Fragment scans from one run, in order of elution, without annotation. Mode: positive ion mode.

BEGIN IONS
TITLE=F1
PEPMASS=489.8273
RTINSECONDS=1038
208.884 272
223.041 281
226.896 563
244.920 408
287.840 436
301.810 490
326.834 281
330.838 527
338.825 336
354.818 545
358.101 309
365.201 291
383.810 318
389.792 281
391.783 318
418.322 336
430.815 463
446.844 436
447.008 291
448.813 408
471.797 999
474.758 345
END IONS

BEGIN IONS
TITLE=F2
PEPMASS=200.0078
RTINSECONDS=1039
90.946 284
113.966 793
129.978 166
131.974 839
131.996 140
132.959 180
136.952 375
141.960 248
146.963 206
147.970 153
148.978 340
148.995 229
149.994 271
150.957 157
159.970 999
159.986 150
162.972 310
167.004 180
174.990 153
176.995 180
177.956 255
177.980 222
END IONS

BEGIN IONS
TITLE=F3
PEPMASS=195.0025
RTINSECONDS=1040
75.983 59
79.053 50
96.937 68
97.041 64
107.050 661
117.934 64
118.944 53
119.953 129
121.026 68
124.978 66
132.964 53
135.045 999
135.057 193
136.007 81
136.048 206
136.054 213
138.065 116
145.966 59
156.999 50
158.977 129
172.006 57
172.979 61
END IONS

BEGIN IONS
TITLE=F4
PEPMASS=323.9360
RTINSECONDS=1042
180.890 438
198.899 420
208.890 358
215.903 999
221.917 320
226.896 877
226.917 189
251.884 429
251.908 245
252.874 245
253.887 203
254.888 471
256.925 269
258.892 184
262.929 170
266.927 278
270.882 226
280.895 198
281.874 198
282.892 226
298.890 297
299.877 259
END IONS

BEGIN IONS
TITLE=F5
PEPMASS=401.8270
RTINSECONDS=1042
198.899 597
205.014 189
213.892 317
215.902 347
225.899 219
226.897 597
263.202 195
283.871 195
293.848 244
298.879 195
332.903 195
335.797 256
336.798 481
354.827 317
359.855 384
361.901 384
379.814 207
380.845 262
381.805 999
382.804 244
397.818 195
397.940 195
END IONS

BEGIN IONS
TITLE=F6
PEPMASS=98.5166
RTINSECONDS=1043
72.937 250
72.946 468
85.934 390
86.986 359
87.003 968
87.025 265
89.943 671
90.950 999
93.044 172
96.011 515
END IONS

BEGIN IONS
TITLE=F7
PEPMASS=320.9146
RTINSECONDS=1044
197.893 301
198.896 103
198.924 82
208.886 91
213.887 106
215.904 542
217.901 71
226.864 72
226.894 999
226.919 90
238.913 85
244.900 136
249.910 89
253.880 109
253.904 74
254.893 713
256.893 148
257.957 79
276.897 98
280.867 177
280.904 74
298.878 97
END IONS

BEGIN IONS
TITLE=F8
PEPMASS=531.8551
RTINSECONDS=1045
226.893 198
285.816 267
298.823 182
298.882 218
299.813 190
307.854 174
308.817 198
325.799 214
326.818 174
330.810 186
331.889 146
336.807 498
343.836 324
350.819 142
352.820 307
397.415 174
486.362 146
489.810 999
489.844 194
490.807 202
492.929 267
507.824 263
END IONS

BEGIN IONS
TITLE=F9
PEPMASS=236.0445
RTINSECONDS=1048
90.945 75
99.067 75
118.943 82
125.011 80
130.972 57
132.997 102
135.947 88
135.968 160
136.953 236
146.978 55
148.988 260
158.964 88
158.976 130
174.988 109
176.986 999
177.006 130
177.986 189
177.999 106
179.010 59
193.989 102
194.999 288
200.001 128
END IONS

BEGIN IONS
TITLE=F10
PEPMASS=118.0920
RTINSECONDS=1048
89.942 97
90.958 58
98.014 79
99.952 50
106.946 63
107.951 79
111.986 71
113.963 126
115.033 37
116.000 84
118.088 999
END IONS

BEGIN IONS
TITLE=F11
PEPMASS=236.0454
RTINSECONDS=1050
100.967 68
106.991 70
118.944 72
125.002 206
132.995 136
135.943 119
136.952 117
148.991 199
149.991 115
152.986 68
153.959 249
153.981 115
155.973 70
158.975 101
159.975 189
175.017 125
176.974 179
176.986 999
177.983 228
191.002 80
194.997 454
200.001 156
END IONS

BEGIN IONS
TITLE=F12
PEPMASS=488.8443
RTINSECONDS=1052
152.058 281
195.875 320
226.894 863
287.838 427
304.820 281
307.808 330
319.883 330
325.805 281
326.827 999
330.814 543
346.853 310
383.933 291
426.798 456
428.794 301
428.809 407
444.819 281
444.835 301
446.260 281
447.786 330
447.811 562
460.826 310
463.794 514
END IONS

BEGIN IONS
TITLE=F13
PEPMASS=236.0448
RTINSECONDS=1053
90.953 85
108.960 236
125.003 210
132.998 163
136.947 100
148.990 164
149.003 113
150.979 103
153.958 246
153.972 87
158.997 65
162.968 107
175.029 61
176.986 999
177.002 170
177.982 105
177.991 90
193.990 131
195.000 199
195.015 107
195.999 209
228.985 59
END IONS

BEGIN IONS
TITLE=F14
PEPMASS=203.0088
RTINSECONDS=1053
100.971 387
102.949 174
108.959 999
113.966 331
113.974 202
116.965 337
131.975 618
132.000 168
132.978 168
132.997 225
134.972 196
136.958 618
141.958 314
146.973 326
147.968 281
148.974 168
156.002 185
159.973 376
176.987 314
177.977 298
177.990 202
180.979 196
END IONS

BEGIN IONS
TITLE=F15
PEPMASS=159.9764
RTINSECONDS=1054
72.935 156
88.972 235
90.951 191
95.089 278
100.967 235
113.964 817
118.943 417
122.977 217
131.976 191
132.961 217
132.995 999
133.033 191
133.960 235
135.971 269
136.955 182
136.971 200
145.990 269
148.976 191
148.991 851
150.007 200
150.974 261
151.997 191
END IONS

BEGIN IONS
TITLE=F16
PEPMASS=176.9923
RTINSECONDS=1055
91.065 200
92.903 133
106.995 153
110.912 140
115.992 220
116.975 200
117.977 127
125.002 213
125.011 200
131.983 193
132.991 206
136.960 173
137.039 999
147.993 213
148.022 200
148.993 166
150.984 180
152.973 220
153.959 133
154.973 220
161.059 180
166.998 233
END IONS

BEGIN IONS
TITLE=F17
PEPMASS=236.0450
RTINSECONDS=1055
89.945 62
90.948 92
108.961 55
125.004 137
133.950 63
133.997 58
135.945 80
136.970 73
146.977 70
148.988 177
152.999 137
153.957 138
154.967 110
155.000 85
176.987 999
177.016 103
177.981 160
178.003 103
178.978 108
178.993 75
194.998 163
195.034 93
END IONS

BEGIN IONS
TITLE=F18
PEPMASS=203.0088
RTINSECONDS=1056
84.966 221
90.946 182
102.971 422
118.944 357
130.968 331
130.981 292
131.985 396
136.954 999
141.955 195
141.999 195
148.979 363
148.991 688
149.960 201
149.979 298
154.963 558
167.000 344
169.003 195
176.978 208
180.986 311
181.007 201
181.957 195
201.095 195
END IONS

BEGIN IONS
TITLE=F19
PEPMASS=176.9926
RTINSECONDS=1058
91.055 509
93.061 218
106.986 245
108.950 309
108.958 236
115.887 245
117.064 263
117.959 236
125.013 291
130.980 245
133.988 236
135.948 227
137.039 999
137.051 218
143.974 291
146.972 291
151.053 218
153.957 218
160.956 245
163.004 254
167.972 227
174.990 227
END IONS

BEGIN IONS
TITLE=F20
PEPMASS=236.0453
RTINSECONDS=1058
89.940 95
90.952 81
118.087 116
131.974 70
134.972 143
135.966 66
136.952 83
148.987 104
149.001 75
149.988 72
152.997 120
153.958 185
158.969 72
158.981 83
162.969 151
176.985 999
177.010 97
179.004 131
180.977 99
190.922 68
194.995 417
200.005 128
END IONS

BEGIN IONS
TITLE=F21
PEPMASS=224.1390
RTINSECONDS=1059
77.044 80
84.962 75
90.046 100
91.055 810
92.065 89
93.071 549
103.075 83
118.039 147
119.052 139
120.060 150
121.066 982
135.048 169
149.021 108
155.988 80
158.995 92
165.029 92
165.056 999
165.074 391
166.055 136
197.096 80
197.133 75
200.988 83
END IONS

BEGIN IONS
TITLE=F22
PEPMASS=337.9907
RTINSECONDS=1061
117.956 211
120.979 118
213.885 196
215.889 185
215.904 292
215.920 122
221.915 111
222.945 141
224.883 148
226.897 999
229.094 115
236.903 111
252.874 192
254.890 263
254.913 163
256.899 159
260.982 118
269.875 126
277.911 222
278.907 163
279.140 133
279.918 137
END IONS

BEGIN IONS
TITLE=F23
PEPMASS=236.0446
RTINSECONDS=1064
88.966 138
89.968 124
125.003 458
132.996 222
135.943 151
135.968 161
136.953 198
147.009 124
153.957 161
153.985 108
154.965 182
158.983 182
162.974 151
176.985 999
176.998 478
178.000 175
178.975 108
179.001 202
179.072 192
194.993 518
200.019 108
211.937 118
END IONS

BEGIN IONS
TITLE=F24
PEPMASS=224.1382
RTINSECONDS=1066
91.053 122
93.073 278
103.072 68
119.052 68
121.066 535
134.966 66
145.067 80
149.023 115
153.012 87
154.963 71
159.969 73
160.190 64
164.094 68
165.056 999
165.078 92
166.060 186
178.125 64
180.974 64
181.040 64
191.110 78
203.970 64
222.125 64
END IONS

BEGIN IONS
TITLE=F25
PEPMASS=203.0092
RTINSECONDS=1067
84.963 212
86.956 390
90.950 372
102.972 254
103.949 229
105.959 271
106.981 288
113.966 999
114.952 254
117.952 229
128.954 245
131.975 610
131.993 254
132.996 787
133.981 296
136.956 906
148.989 754
150.965 305
151.006 220
159.969 271
165.043 245
176.990 457
END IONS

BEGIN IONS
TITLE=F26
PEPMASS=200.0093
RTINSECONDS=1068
89.943 201
102.951 246
108.961 160
125.954 242
131.974 743
131.987 210
132.000 146
132.998 506
133.010 146
146.961 210
148.977 388
148.993 242
149.987 187
159.971 999
159.985 214
160.976 169
160.985 169
176.987 201
177.003 201
177.983 388
182.988 374
182.992 287
END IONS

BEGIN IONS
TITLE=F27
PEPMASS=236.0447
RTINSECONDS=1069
108.958 182
114.987 284
118.940 140
125.005 711
125.023 148
131.033 144
132.993 229
135.974 237
139.979 148
147.002 199
149.981 157
153.960 250
154.971 186
158.982 144
162.968 250
176.983 999
177.986 190
179.001 165
190.962 148
193.030 318
194.989 313
200.006 279
END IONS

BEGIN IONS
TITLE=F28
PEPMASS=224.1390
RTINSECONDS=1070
78.034 70
79.056 197
84.962 62
90.949 75
91.055 999
93.072 797
95.052 83
97.011 67
102.049 106
107.049 73
111.983 88
119.049 369
121.067 519
135.042 125
136.953 75
149.022 62
164.952 78
165.055 711
165.066 174
173.027 73
183.033 75
215.019 88
END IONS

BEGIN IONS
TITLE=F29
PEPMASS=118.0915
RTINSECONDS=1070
82.913 14
94.013 68
96.011 63
100.079 66
101.080 18
102.072 75
102.954 75
105.036 86
107.949 43
111.045 45
113.965 154
114.966 72
118.088 999
END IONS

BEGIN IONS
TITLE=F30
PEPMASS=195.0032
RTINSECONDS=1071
89.876 60
90.904 82
104.992 112
107.054 228
110.912 99
117.936 164
134.079 77
135.044 999
135.055 146
135.994 121
138.069 134
149.022 138
152.067 95
155.013 112
156.006 82
162.067 116
END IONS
